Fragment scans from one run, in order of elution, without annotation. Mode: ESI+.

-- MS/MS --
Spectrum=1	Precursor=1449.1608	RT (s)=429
M/Z Height
1447.1608 1000
136.0757 105
1441.4840 48

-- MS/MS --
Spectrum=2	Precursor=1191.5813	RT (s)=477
M/Z Height
1191.5795 1000
399.2148 521
155.0936 129
382.1876 55

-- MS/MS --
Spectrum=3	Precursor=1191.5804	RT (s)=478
M/Z Height
1191.5795 1000
399.2139 564
155.0931 117
680.2902 37

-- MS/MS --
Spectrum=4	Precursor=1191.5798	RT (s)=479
M/Z Height
1191.5796 1000
399.2135 574
155.0927 127
382.1883 47

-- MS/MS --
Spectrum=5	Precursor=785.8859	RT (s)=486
M/Z Height
785.8846 1000
277.1183 608
249.1233 263
110.0715 250
407.2298 179
428.1569 160
390.2028 157
526.2374 58
348.2030 47

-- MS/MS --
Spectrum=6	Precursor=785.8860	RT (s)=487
M/Z Height
785.8851 1000
277.1184 558
249.1237 261
110.0714 250
407.2299 205
428.1570 185
390.2021 150
526.2351 62
348.2037 43

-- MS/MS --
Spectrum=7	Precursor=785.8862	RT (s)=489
M/Z Height
785.8859 1000
277.1184 585
249.1234 250
110.0714 232
407.2307 229
428.1566 147
390.2029 138
400.1632 69
526.2366 60
348.2031 50
207.1248 27

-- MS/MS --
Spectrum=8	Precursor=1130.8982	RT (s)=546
M/Z Height
380.1823 1000
432.1872 744
282.1812 546
226.1191 528
277.1188 527
493.2663 511
1108.5564 453
664.8267 336
971.9821 234
152.0706 186

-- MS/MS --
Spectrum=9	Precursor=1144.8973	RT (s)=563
M/Z Height
474.1877 1000
277.1181 487
380.1804 194
1108.5529 181
152.0708 86

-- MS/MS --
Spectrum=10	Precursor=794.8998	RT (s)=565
M/Z Height
277.1182 1000
249.1235 667
86.0965 611
390.2025 434
407.2295 305
786.3836 208
362.2079 177
793.3735 172
131.1175 143
404.1819 136
501.2346 75
779.3969 63
680.2925 54
666.3140 49
503.2877 26

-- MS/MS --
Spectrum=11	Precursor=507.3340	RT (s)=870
M/Z Height
104.1073 1000
184.0734 376
125.0001 114
86.0967 109

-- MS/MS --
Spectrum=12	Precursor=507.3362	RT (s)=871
M/Z Height
104.1072 1000
184.0734 371
124.9998 126

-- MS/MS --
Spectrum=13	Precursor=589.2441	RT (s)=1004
M/Z Height
589.2423 1000
587.2274 378
529.2234 132
483.2176 87
485.2317 83
511.2121 68
455.2228 42

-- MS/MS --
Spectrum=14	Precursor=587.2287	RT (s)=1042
M/Z Height
587.2276 1000
483.2162 124
511.2117 108
455.2212 55

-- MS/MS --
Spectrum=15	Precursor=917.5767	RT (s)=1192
M/Z Height
917.5750 1000
579.2598 203
639.2805 192
607.2557 121
552.2718 121
565.2450 95
885.5492 85
184.0727 64
503.2428 55

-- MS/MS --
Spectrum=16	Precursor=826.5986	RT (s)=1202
M/Z Height
184.0732 1000
826.5994 232
104.1068 165
824.5775 74

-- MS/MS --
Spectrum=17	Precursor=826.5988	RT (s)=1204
M/Z Height
184.0730 1000
826.5996 234
104.1069 160
824.5788 73
132.1014 53

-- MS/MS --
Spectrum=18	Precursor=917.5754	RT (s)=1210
M/Z Height
917.5742 1000
579.2585 225
639.2781 192
607.2534 135
552.2697 131
565.2416 94
885.5498 79
184.0730 61
503.2432 52
521.2531 41

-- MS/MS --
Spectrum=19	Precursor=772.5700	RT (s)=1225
M/Z Height
104.1070 1000
772.5693 868
184.0733 736
132.1021 297
770.5541 49

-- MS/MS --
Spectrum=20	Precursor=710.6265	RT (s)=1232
M/Z Height
710.6265 1000
85.0285 826
144.1016 104
104.1071 55
184.0755 35

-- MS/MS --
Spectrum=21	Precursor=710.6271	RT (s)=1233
M/Z Height
710.6281 1000
85.0286 909
144.1024 101
104.1076 67
81.0702 35

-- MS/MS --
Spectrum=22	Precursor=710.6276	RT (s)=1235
M/Z Height
710.6266 1000
85.0285 983
144.1021 115
104.1074 56
95.0854 54

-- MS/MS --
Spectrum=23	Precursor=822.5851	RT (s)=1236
M/Z Height
822.5848 1000
104.1068 833
132.1017 282
184.0729 75
86.0966 33

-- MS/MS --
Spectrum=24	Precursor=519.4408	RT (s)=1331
M/Z Height
277.1808 1000
137.0603 903
264.2690 647
111.0452 83
249.1863 68
81.0700 47
95.0859 41

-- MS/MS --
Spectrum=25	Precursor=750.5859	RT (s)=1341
M/Z Height
104.1072 1000
750.5840 977
132.1020 292
178.1071 53

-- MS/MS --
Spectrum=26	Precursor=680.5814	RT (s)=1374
M/Z Height
85.0285 1000
680.5800 997
165.1639 183
207.1741 178
95.0857 165
144.1019 148
109.1015 139
81.0702 88
123.1171 63
97.1013 55
149.1329 38
309.2045 28
69.0697 24

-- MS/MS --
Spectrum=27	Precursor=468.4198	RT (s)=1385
M/Z Height
468.4189 1000
97.1018 139
83.0857 121
123.1166 26

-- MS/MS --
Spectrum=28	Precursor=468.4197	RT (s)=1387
M/Z Height
468.4189 1000
97.1013 145
83.0857 109
123.1172 24

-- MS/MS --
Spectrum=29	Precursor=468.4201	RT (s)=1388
M/Z Height
468.4188 1000
97.1016 148
83.0856 101
123.1176 30
161.1338 19

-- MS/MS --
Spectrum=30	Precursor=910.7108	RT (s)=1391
M/Z Height
910.7085 1000
104.1072 548
132.1020 172
178.1062 28

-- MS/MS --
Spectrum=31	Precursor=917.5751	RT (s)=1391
M/Z Height
917.5741 1000
639.2809 204
579.2596 204
184.0740 44

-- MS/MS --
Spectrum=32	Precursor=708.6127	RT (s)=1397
M/Z Height
708.6103 1000
85.0287 911
706.5963 332
95.0857 121
109.1016 54

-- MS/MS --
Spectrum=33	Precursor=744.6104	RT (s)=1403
M/Z Height
184.0734 1000
744.6118 348
460.3998 233
742.5727 125
125.0004 29

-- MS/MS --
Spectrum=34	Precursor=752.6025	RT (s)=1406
M/Z Height
752.5997 1000
104.1073 874
132.1019 260
178.1067 51

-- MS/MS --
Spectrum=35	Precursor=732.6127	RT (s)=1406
M/Z Height
732.6093 1000
85.0286 391
95.0856 128
474.3800 103
144.1022 89
157.0498 76
121.1015 75
107.0857 66
133.1017 48

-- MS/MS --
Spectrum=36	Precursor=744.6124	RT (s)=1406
M/Z Height
184.0735 1000
744.6095 597
460.3990 442
742.5691 163
86.0967 38

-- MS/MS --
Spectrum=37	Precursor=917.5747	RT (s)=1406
M/Z Height
917.5740 1000
639.2816 206
579.2584 200
184.0731 39

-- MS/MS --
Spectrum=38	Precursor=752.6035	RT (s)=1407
M/Z Height
752.5999 1000
104.1074 862
132.1021 304
178.1072 46

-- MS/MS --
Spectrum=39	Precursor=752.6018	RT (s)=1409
M/Z Height
752.6006 1000
104.1072 906
132.1024 294
178.1075 58
86.0969 31

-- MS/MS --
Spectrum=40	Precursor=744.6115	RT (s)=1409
M/Z Height
184.0736 1000
744.6095 915
460.3992 628
144.1017 43
86.0969 42

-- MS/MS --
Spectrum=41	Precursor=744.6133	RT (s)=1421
M/Z Height
184.0735 1000
744.6103 366
460.4000 250
742.5725 128
86.0972 46
125.0004 28

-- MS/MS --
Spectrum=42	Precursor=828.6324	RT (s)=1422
M/Z Height
828.6335 1000
104.1076 712
184.0737 710
132.1024 212
826.5930 45

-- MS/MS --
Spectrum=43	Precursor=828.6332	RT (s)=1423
M/Z Height
828.6315 1000
184.0736 977
104.1074 684
132.1023 269
826.5922 51

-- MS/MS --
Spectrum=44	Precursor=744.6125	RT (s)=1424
M/Z Height
184.0734 1000
744.6106 227
460.3995 166
742.5724 115
86.0966 40

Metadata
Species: Orbicella faveolata
Mass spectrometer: impact II
Preparation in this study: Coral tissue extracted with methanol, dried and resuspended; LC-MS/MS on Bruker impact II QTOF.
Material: coral tissue extract
Time: Summer
Study: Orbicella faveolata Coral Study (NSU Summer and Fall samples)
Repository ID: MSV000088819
